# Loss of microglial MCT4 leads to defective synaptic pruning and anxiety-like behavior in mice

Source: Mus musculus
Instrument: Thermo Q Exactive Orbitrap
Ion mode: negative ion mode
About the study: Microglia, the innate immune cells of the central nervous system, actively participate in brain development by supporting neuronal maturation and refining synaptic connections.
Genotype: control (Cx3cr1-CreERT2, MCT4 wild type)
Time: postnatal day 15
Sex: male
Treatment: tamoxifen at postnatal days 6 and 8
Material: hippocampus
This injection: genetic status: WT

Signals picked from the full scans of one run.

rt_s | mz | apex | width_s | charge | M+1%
42 | 111.018 | 1.7e6 | 2 | 1 | 3
42 | 116.070 | 1.5e6 | 1 | 1 | 7
42 | 71.012 | 1.5e6 | 1 | 1 | 4
42 | 226.996 | 1.3e6 | 2 | 1 | 5
42 | 316.034 | 7.7e5 | 1 | 1 | 9
42 | 148.042 | 7.7e5 | 1 | - | -
42 | 85.028 | 7.5e5 | 1 | 1 | 5
42 | 233.030 | 6.2e5 | 2 | 1 | 8
42 | 145.013 | 6.1e5 | 2 | 1 | 5
42 | 242.078 | 6.1e5 | 2 | 1 | 12
42 | 304.078 | 5.7e5 | 1 | 1 | 11
42 | 347.025 | 5.0e5 | 1 | 1 | 14
42 | 83.012 | 4.2e5 | 1 | - | -
42 | 392.088 | 3.7e5 | 1 | - | -
42 | 121.028 | 3.5e5 | 1 | - | -
42 | 282.084 | 3.5e5 | 1 | 1 | 8
42 | 147.029 | 3.2e5 | 4 | - | -
42 | 270.986 | 3.1e5 | 3 | 1 | 8
42 | 365.035 | 3.1e5 | 1 | - | -
42 | 219.014 | 3.0e5 | 2 | 1 | 8
42 | 441.089 | 2.7e5 | 1 | - | -
42 | 398.142 | 2.6e5 | 1 | 1 | 14
42 | 322.089 | 2.3e5 | 1 | - | -
42 | 101.023 | 2.3e5 | 3 | - | -
42 | 136.027 | 2.2e5 | 1 | - | -
42 | 535.153 | 2.0e5 | 1 | - | -
42 | 383.046 | 1.9e5 | 1 | - | -
42 | 368.076 | 1.9e5 | 1 | - | -
42 | 303.083 | 1.9e5 | 2 | - | -
42 | 237.025 | 1.7e5 | 1 | - | -
42 | 337.088 | 1.5e5 | 1 | - | -
42 | 288.996 | 1.4e5 | 2 | - | -
42 | 289.067 | 1.4e5 | 1 | - | -
42 | 152.028 | 1.3e5 | 1 | - | -
42 | 417.078 | 1.3e5 | 1 | - | -
42 | 115.002 | 1.3e5 | 2 | - | -
42 | 251.040 | 1.3e5 | 1 | - | -
42 | 459.100 | 1.2e5 | 1 | - | -
42 | 177.039 | 1.2e5 | 2 | - | -
42 | 374.131 | 1.2e5 | 1 | - | -
42 | 124.986 | 1.2e5 | 1 | - | -
42 | 130.086 | 2.3e6 | 2 | 1 | 7
42 | 205.034 | 2.7e5 | 2 | - | -
42 | 365.050 | 1.7e5 | 1 | 1 | 12
43 | 96.968 | 2.1e6 | 4 | - | -
43 | 78.957 | 5.0e5 | 3 | - | -
44 | 134.893 | 2.5e5 | 3 | - | -
44 | 94.979 | 8.5e5 | 4 | - | -
44 | 89.023 | 7.9e5 | 3 | - | -
44 | 174.991 | 1.6e5 | 4 | - | -
44 | 90.970 | 1.3e5 | 2 | - | -
44 | 132.981 | 1.2e5 | 3 | - | -
44 | 160.976 | 1.1e5 | 4 | - | -
45 | 141.015 | 7.9e5 | 1 | - | -
45 | 217.002 | 3.4e5 | 6 | - | -
45 | 202.987 | 2.0e5 | 4 | 1 | 6
45 | 145.097 | 5.5e5 | 4 | 1 | 5
45 | 162.959 | 2.1e5 | 2 | - | -
45 | 190.954 | 1.7e5 | 1 | - | -
45 | 100.984 | 1.6e5 | 2 | - | -
46 | 84.989 | 3.5e5 | 3 | - | -
46 | 248.939 | 1.5e5 | 2 | - | -
46 | 166.993 | 1.5e5 | 2 | - | -
46 | 232.965 | 1.4e5 | 2 | - | -
46 | 234.923 | 1.3e5 | 1 | - | -
46 | 206.928 | 1.1e5 | 2 | - | -
46 | 112.984 | 1.4e6 | 3 | - | -
46 | 99.005 | 7.5e5 | 5 | - | -
46 | 181.008 | 2.2e5 | 3 | - | -
46 | 262.955 | 1.3e5 | 2 | - | -
47 | 141.015 | 1.3e7 | 2 | - | -
47 | 209.004 | 2.8e5 | 4 | 1 | 6
47 | 127.000 | 5.2e6 | 5 | 1 | 3
47 | 291.007 | 1.6e5 | 4 | 1 | 8
47 | 196.982 | 1.4e5 | 5 | - | -
47 | 223.019 | 6.2e5 | 4 | 1 | 6
47 | 305.023 | 2.5e5 | 3 | 1 | 9
47 | 388.984 | 1.6e5 | 4 | 1 | 9
47 | 376.963 | 1.3e5 | 4 | - | -
48 | 320.997 | 6.4e5 | 3 | 1 | 9
48 | 403.000 | 2.5e5 | 3 | 1 | 12
48 | 500.977 | 1.5e5 | 3 | 1 | 11
48 | 486.961 | 1.2e5 | 3 | - | -
48 | 418.974 | 4.4e5 | 3 | 1 | 11
48 | 516.950 | 2.0e5 | 3 | 1 | 14
48 | 141.015 | 1.4e7 | 2 | 1 | 5
48 | 156.990 | 9.8e6 | 3 | 1 | 4
48 | 336.971 | 8.8e5 | 3 | 1 | 8
48 | 238.993 | 7.4e5 | 4 | 1 | 7
48 | 322.955 | 5.2e5 | 3 | 1 | 8
48 | 352.945 | 4.9e5 | 3 | 1 | 9
48 | 434.948 | 4.7e5 | 3 | 1 | 11
48 | 420.932 | 3.7e5 | 3 | 1 | 9
48 | 224.978 | 3.7e5 | 4 | 1 | 6
48 | 306.981 | 3.7e5 | 4 | - | -
48 | 254.967 | 3.4e5 | 3 | 1 | 7
48 | 404.958 | 3.3e5 | 3 | 1 | 10
48 | 450.922 | 2.1e5 | 2 | 1 | 11
48 | 502.935 | 2.0e5 | 3 | - | -
48 | 532.925 | 1.7e5 | 3 | 1 | 12
48 | 518.909 | 1.4e5 | 3 | 1 | 16
48 | 390.942 | 1.3e5 | 4 | 1 | 9
48 | 292.966 | 1.2e5 | 5 | - | -
48 | 600.912 | 1.1e5 | 2 | - | -
49 | 142.974 | 3.3e6 | 4 | 1 | 3
49 | 338.929 | 3.0e5 | 3 | 1 | 9
49 | 308.939 | 1.7e5 | 4 | - | -
49 | 240.952 | 1.7e5 | 3 | - | -
49 | 436.906 | 1.6e5 | 3 | 1 | 10
49 | 406.916 | 1.4e5 | 3 | 1 | 11
49 | 294.960 | 1.3e5 | 4 | - | -
49 | 158.969 | 2.3e5 | 6 | - | -
50 | 135.030 | 2.4e6 | 1 | 1 | 5
50 | 128.958 | 1.3e6 | 4 | 1 | 2
50 | 114.979 | 3.8e5 | 7 | - | -
50 | 180.066 | 2.9e5 | 3 | 1 | 9
51 | 243.062 | 3.4e5 | 5 | 1 | 9
51 | 144.953 | 2.3e5 | 3 | - | -
51 | 173.103 | 2.2e5 | 6 | 1 | 7
51 | 130.086 | 1.1e6 | 4 | 1 | 6
51 | 100.963 | 3.1e5 | 4 | - | -
51 | 84.989 | 2.1e5 | 5 | - | -
52 | 222.134 | 1.3e5 | 5 | 1 | 9
53 | 116.958 | 1.2e5 | 8 | - | -
57 | 94.979 | 7.4e5 | 9 | - | -
58 | 267.073 | 1.8e6 | 3 | 1 | 11
59 | 282.084 | 1.1e5 | 3 | 1 | 9
59 | 83.024 | 6.2e5 | 2 | - | -
60 | 97.039 | 1.3e5 | 69 | - | -
64 | 116.927 | 8.7e5 | 10 | - | -
64 | 83.023 | 6.5e5 | 6 | - | -
64 | 132.981 | 1.3e5 | 34 | - | -
68 | 164.070 | 4.7e5 | 8 | - | -
72 | 94.979 | 8.6e5 | 4 | - | -
72 | 116.927 | 9.0e5 | 7 | - | -
72 | 134.893 | 1.4e5 | 34 | - | -
73 | 164.070 | 6.4e5 | 6 | - | -
75 | 83.023 | 6.8e5 | 19 | - | -
75 | 146.960 | 2.2e5 | 25 | - | -
75 | 194.905 | 1.6e5 | 34 | - | -
75 | 98.023 | 1.1e5 | 53 | - | -
79 | 94.979 | 8.5e5 | 9 | - | -
79 | 116.927 | 8.4e5 | 6 | - | -
79 | 68.013 | 1.9e5 | 53 | - | -
82 | 155.000 | 1.9e5 | 3 | - | -
86 | 94.979 | 8.0e5 | 16 | - | -
88 | 146.960 | 2.5e5 | 4 | - | -
88 | 132.980 | 1.2e5 | 3 | - | -
88 | 155.000 | 1.9e5 | 10 | - | -
89 | 83.024 | 4.6e5 | 2 | - | -
90 | 132.981 | 1.3e5 | 6 | 1 | 3
90 | 90.970 | 1.2e5 | 43 | - | -
96 | 174.991 | 2.2e5 | 52 | - | -
96 | 118.965 | 1.6e5 | 46 | - | -
97 | 160.976 | 3.7e5 | 49 | - | -
97 | 155.001 | 1.7e5 | 18 | - | -
99 | 146.960 | 3.3e5 | 13 | 1 | 2
102 | 203.082 | 1.2e6 | 2 | 1 | 11
102 | 106.040 | 2.1e5 | 6 | 1 | 5
103 | 213.963 | 4.8e5 | 2 | - | -
103 | 168.988 | 7.6e5 | 2 | - | -
103 | 115.075 | 4.8e5 | 2 | 1 | 6
103 | 212.979 | 4.0e5 | 2 | - | -
103 | 213.015 | 2.5e5 | 2 | - | -
104 | 149.060 | 3.9e5 | 2 | 1 | 9
104 | 171.102 | 2.5e5 | 2 | 1 | 7
104 | 167.019 | 1.3e5 | 3 | - | -
104 | 134.046 | 1.6e5 | 2 | - | -
105 | 248.080 | 1.3e6 | 2 | 2 | 26
105 | 497.167 | 1.2e5 | 1 | - | -
106 | 255.087 | 1.1e5 | 2 | - | -
107 | 112.984 | 4.7e5 | 12 | 1 | 2
107 | 83.023 | 3.0e5 | 6 | - | -
107 | 116.927 | 1.2e6 | 15 | - | -
107 | 121.028 | 2.5e5 | 8 | - | -
107 | 117.927 | 1.7e5 | 11 | 1 | 13
107 | 426.967 | 6.2e5 | 1 | 1 | 8
108 | 161.099 | 6.1e5 | 11 | 1 | 7
108 | 127.000 | 4.6e5 | 13 | 1 | 3
108 | 297.134 | 3.9e5 | 2 | 1 | 16
108 | 343.139 | 2.4e5 | 2 | 1 | 17
108 | 357.155 | 1.9e5 | 2 | 1 | 19
108 | 412.966 | 1.4e5 | 1 | - | -
109 | 239.077 | 1.5e7 | 5 | 1 | 10
109 | 285.083 | 5.4e6 | 5 | 1 | 10
109 | 299.098 | 5.2e6 | 6 | 1 | 10
109 | 299.044 | 1.3e6 | 3 | - | -
109 | 221.067 | 6.8e5 | 5 | 1 | 5
109 | 275.054 | 6.1e5 | 5 | 1 | 5
109 | 242.176 | 2.3e5 | 1 | - | -
109 | 353.233 | 2.1e5 | 2 | - | -
109 | 300.043 | 1.8e5 | 3 | 1 | 12
109 | 377.021 | 1.4e5 | 4 | 1 | 19
109 | 301.041 | 1.4e5 | 3 | - | -
109 | 302.073 | 1.3e5 | 6 | 1 | 12
109 | 121.028 | 4.7e5 | 1 | 1 | 7
109 | 443.141 | 3.0e5 | 4 | 1 | 30
109 | 217.002 | 2.5e6 | 4 | 1 | 6
109 | 202.987 | 2.2e6 | 4 | 1 | 5
109 | 188.971 | 1.5e6 | 5 | 1 | 5
109 | 235.973 | 1.0e6 | 4 | 1 | 5
109 | 174.955 | 8.9e5 | 5 | 1 | 2
109 | 234.975 | 8.8e5 | 6 | 1 | 6
109 | 177.967 | 3.9e5 | 4 | 1 | 5
109 | 221.957 | 3.6e5 | 4 | 1 | 4
109 | 220.960 | 2.5e5 | 5 | - | -
109 | 342.000 | 2.3e5 | 4 | - | -
109 | 201.025 | 2.0e5 | 3 | 1 | 11
109 | 187.009 | 1.5e5 | 5 | - | -
109 | 222.120 | 1.5e5 | 12 | - | -
109 | 356.016 | 1.4e5 | 3 | - | -
109 | 341.002 | 1.4e5 | 4 | - | -
109 | 207.942 | 1.4e5 | 6 | 1 | 6
109 | 163.951 | 1.4e5 | 5 | - | -
109 | 355.018 | 1.2e5 | 4 | - | -
109 | 338.060 | 1.2e5 | 4 | - | -
110 | 129.091 | 1.6e5 | 4 | 1 | 5
111 | 221.121 | 8.0e6 | 11 | 1 | 8
111 | 165.040 | 3.5e6 | 2 | 1 | 4
111 | 207.105 | 1.5e6 | 11 | - | -
111 | 225.061 | 1.5e6 | 2 | 1 | 4
111 | 211.046 | 5.0e5 | 2 | - | -
111 | 166.039 | 3.7e5 | 2 | - | -
111 | 149.008 | 3.5e5 | 2 | - | -
111 | 240.081 | 3.1e5 | 2 | - | -
111 | 226.061 | 1.2e5 | 2 | - | -
112 | 265.148 | 2.1e6 | 2 | 1 | 12
112 | 297.153 | 1.4e6 | 2 | 1 | 17
112 | 568.267 | 2.2e5 | 2 | 1 | 31
112 | 223.028 | 3.2e5 | 3 | - | -
112 | 241.038 | 1.7e5 | 3 | - | -
113 | 311.168 | 3.7e6 | 2 | 1 | 18
113 | 309.174 | 3.8e5 | 1 | 1 | 15
114 | 353.200 | 1.6e5 | 2 | - | -
115 | 325.184 | 2.8e6 | 2 | 1 | 20
115 | 293.177 | 1.3e6 | 2 | 1 | 10
115 | 237.098 | 2.2e5 | 10 | 1 | 6
115 | 283.104 | 1.3e5 | 10 | - | -
115 | 123.901 | 1.3e5 | 11 | - | -
116 | 339.200 | 1.8e6 | 2 | 1 | 21
117 | 143.106 | 2.4e5 | 4 | 1 | 9
117 | 158.060 | 1.6e5 | 2 | - | -
118 | 917.477 | 2.8e5 | 3 | 2 | 83
119 | 351.203 | 3.7e5 | 15 | 1 | 19
119 | 365.164 | 2.1e5 | 16 | 1 | 20
119 | 323.223 | 1.4e5 | 3 | 1 | 19
119 | 297.047 | 1.3e5 | 2 | - | -
120 | 554.346 | 1.2e5 | 3 | 1 | 27
121 | 239.059 | 4.4e6 | 2 | - | -
121 | 223.028 | 1.7e6 | 2 | - | -
121 | 240.059 | 6.8e5 | 2 | 1 | 8
121 | 241.056 | 4.5e5 | 2 | - | -
121 | 224.027 | 2.2e5 | 3 | - | -
121 | 225.025 | 1.5e5 | 2 | - | -
122 | 134.893 | 2.4e5 | 11 | - | -
123 | 865.502 | 1.7e5 | 2 | 1 | 57
124 | 157.122 | 3.2e5 | 2 | 1 | 9
127 | 305.197 | 2.7e5 | 32 | 1 | 12
127 | 453.271 | 1.6e5 | 31 | 1 | 29
129 | 313.078 | 4.2e5 | 2 | - | -
129 | 171.138 | 1.6e5 | 2 | 1 | 11
130 | 106.040 | 1.3e6 | 6 | - | -
131 | 90.008 | 1.7e5 | 8 | - | -
133 | 106.040 | 1.5e6 | 3 | - | -
135 | 165.040 | 7.1e5 | 2 | - | -
135 | 147.030 | 1.5e5 | 10 | 1 | 6
135 | 124.014 | 1.3e5 | 10 | 1 | 4
136 | 120.019 | 1.5e5 | 10 | 1 | 5
136 | 365.218 | 4.0e5 | 30 | - | -
136 | 467.286 | 3.3e5 | 37 | - | -
137 | 205.159 | 5.0e5 | 1 | 1 | 14
139 | 199.169 | 2.5e5 | 2 | - | -
141 | 83.023 | 2.9e5 | 21 | - | -
143 | 90.008 | 2.5e5 | 8 | - | -
143 | 93.008 | 1.3e5 | 8 | - | -
143 | 108.019 | 1.3e5 | 8 | - | -
144 | 239.059 | 2.5e5 | 2 | - | -
147 | 83.023 | 2.0e5 | 2 | - | -
148 | 327.233 | 4.8e6 | 2 | 1 | 24
148 | 116.927 | 8.7e5 | 6 | - | -
148 | 134.893 | 3.2e5 | 17 | - | -
148 | 657.528 | 1.9e5 | 2 | 1 | 52
148 | 363.209 | 1.4e5 | 1 | - | -
153 | 93.008 | 1.4e5 | 3 | - | -
153 | 108.019 | 1.3e5 | 5 | - | -
153 | 303.232 | 2.5e7 | 2 | 1 | 22
153 | 633.528 | 1.1e6 | 2 | 1 | 47
153 | 607.473 | 5.4e5 | 2 | - | -
153 | 339.209 | 4.8e5 | 2 | 1 | 20
153 | 117.927 | 2.3e5 | 2 | - | -
153 | 711.505 | 1.4e5 | 2 | 1 | 46
153 | 399.220 | 1.3e5 | 2 | 1 | 25
153 | 227.201 | 1.5e6 | 2 | 1 | 15
153 | 557.496 | 1.1e5 | 2 | 1 | 41
154 | 90.008 | 2.3e5 | 2 | - | -
154 | 329.248 | 1.9e5 | 2 | - | -
155 | 885.549 | 1.3e5 | 5 | - | -
155 | 583.512 | 1.5e5 | 4 | 1 | 42
156 | 253.217 | 1.7e6 | 4 | 1 | 18
159 | 389.309 | 8.2e6 | 35 | 1 | 28
159 | 106.039 | 2.6e6 | 6 | - | -
159 | 279.233 | 2.1e6 | 2 | 1 | 20
159 | 116.927 | 1.9e6 | 13 | - | -
159 | 375.293 | 1.6e6 | 45 | 1 | 23
159 | 134.893 | 5.6e5 | 2 | - | -
159 | 329.248 | 4.8e5 | 1 | 1 | 25
159 | 117.927 | 2.8e5 | 15 | - | -
159 | 443.242 | 2.3e5 | 11 | 1 | 28
159 | 136.890 | 1.8e5 | 2 | - | -
159 | 609.528 | 1.7e5 | 2 | 1 | 41
163 | 305.248 | 7.8e5 | 2 | 1 | 21
163 | 241.217 | 3.7e5 | 2 | 1 | 15
164 | 106.039 | 2.2e6 | 3 | - | -
167 | 305.248 | 2.1e5 | 2 | 1 | 22
168 | 331.264 | 1.2e6 | 2 | 1 | 22
170 | 106.039 | 8.3e5 | 3 | - | -
173 | 132.055 | 1.2e5 | 19 | - | -
174 | 83.023 | 4.0e5 | 25 | - | -
174 | 134.893 | 2.9e5 | 4 | - | -
174 | 255.232 | 1.2e7 | 2 | 1 | 18
174 | 585.528 | 7.4e5 | 2 | 1 | 40
174 | 351.220 | 1.7e5 | 2 | 1 | 17
175 | 106.039 | 3.8e6 | 4 | - | -
175 | 90.008 | 3.5e5 | 4 | 1 | 3
175 | 92.024 | 3.0e5 | 5 | - | -
175 | 117.927 | 2.6e5 | 10 | - | -
175 | 120.019 | 2.3e5 | 4 | 1 | 6
175 | 122.034 | 2.2e5 | 4 | 1 | 5
175 | 141.019 | 2.1e5 | 2 | 1 | 6
175 | 147.030 | 1.8e5 | 7 | 1 | 5
175 | 108.019 | 1.8e5 | 3 | - | -
175 | 93.008 | 1.8e5 | 3 | - | -
175 | 116.024 | 1.7e5 | 3 | - | -
175 | 134.035 | 1.5e5 | 5 | 1 | 7
175 | 91.029 | 1.5e5 | 12 | 1 | 5
175 | 117.019 | 1.3e5 | 3 | 1 | 5
175 | 124.014 | 1.2e5 | 4 | - | -
175 | 118.003 | 1.2e5 | 3 | - | -
175 | 159.030 | 1.1e5 | 3 | - | -
177 | 281.248 | 8.9e6 | 2 | 1 | 20
177 | 611.543 | 5.2e5 | 3 | 1 | 42
177 | 377.236 | 1.5e5 | 3 | 1 | 18
180 | 307.264 | 2.0e5 | 3 | 1 | 18
184 | 106.039 | 4.0e6 | 10 | - | -
184 | 90.008 | 3.6e5 | 2 | - | -
184 | 93.008 | 2.2e5 | 2 | - | -
184 | 108.019 | 2.1e5 | 2 | - | -
184 | 99.018 | 1.6e5 | 2 | - | -
184 | 124.014 | 1.4e5 | 2 | - | -
184 | 116.024 | 1.4e5 | 2 | - | -
184 | 117.019 | 1.2e5 | 2 | - | -
188 | 116.927 | 2.1e6 | 27 | - | -
188 | 365.264 | 8.5e5 | 46 | 1 | 20
188 | 533.406 | 3.8e5 | 18 | 1 | 37
188 | 417.322 | 1.6e5 | 2 | 1 | 28
189 | 269.248 | 1.4e5 | 2 | 1 | 17
193 | 106.039 | 6.5e6 | 4 | 1 | 5
193 | 83.023 | 9.6e5 | 30 | 1 | 3
193 | 90.008 | 6.3e5 | 3 | 1 | 3
193 | 131.035 | 6.0e5 | 13 | 1 | 6
193 | 92.024 | 5.8e5 | 14 | 1 | 3
193 | 145.051 | 4.0e5 | 35 | - | -
193 | 93.008 | 3.4e5 | 3 | - | -
193 | 122.034 | 3.2e5 | 13 | 1 | 5
193 | 120.019 | 3.2e5 | 4 | - | -
193 | 108.019 | 3.1e5 | 3 | - | -
193 | 147.030 | 3.0e5 | 12 | 1 | 5
193 | 116.024 | 2.7e5 | 3 | 1 | 5
193 | 91.029 | 2.6e5 | 14 | - | -
193 | 99.018 | 2.5e5 | 3 | - | -
193 | 117.019 | 2.2e5 | 3 | - | -
193 | 157.051 | 2.2e5 | 13 | 1 | 8
193 | 124.014 | 2.1e5 | 13 | - | -
193 | 118.040 | 2.0e5 | 25 | 1 | 7
193 | 134.035 | 1.9e5 | 13 | 1 | 6
193 | 141.019 | 1.9e5 | 4 | - | -
193 | 118.003 | 1.8e5 | 4 | - | -
193 | 109.039 | 1.7e5 | 25 | - | -
193 | 65.013 | 1.7e5 | 4 | 1 | 5
193 | 104.024 | 1.6e5 | 4 | - | -
193 | 69.008 | 1.5e5 | 3 | - | -
193 | 66.008 | 1.4e5 | 3 | - | -
193 | 107.024 | 1.3e5 | 4 | - | -
193 | 159.030 | 1.3e5 | 4 | - | -
193 | 132.019 | 1.3e5 | 4 | - | -
193 | 124.050 | 1.3e5 | 30 | - | -
193 | 80.000 | 1.2e5 | 3 | - | -
193 | 143.035 | 1.2e5 | 4 | - | -
193 | 94.003 | 1.2e5 | 3 | - | -
193 | 145.014 | 1.2e5 | 4 | - | -
195 | 107.035 | 4.9e5 | 2 | - | -
196 | 106.039 | 4.6e6 | 3 | - | -
198 | 106.039 | 4.6e6 | 2 | - | -
203 | 106.039 | 3.8e6 | 5 | - | -
206 | 613.559 | 1.9e5 | 3 | 1 | 37
207 | 283.264 | 3.6e6 | 3 | 1 | 19
208 | 106.039 | 5.3e6 | 6 | - | -
208 | 116.927 | 2.6e6 | 15 | - | -
208 | 107.035 | 5.8e5 | 29 | - | -
208 | 134.893 | 3.9e5 | 2 | - | -
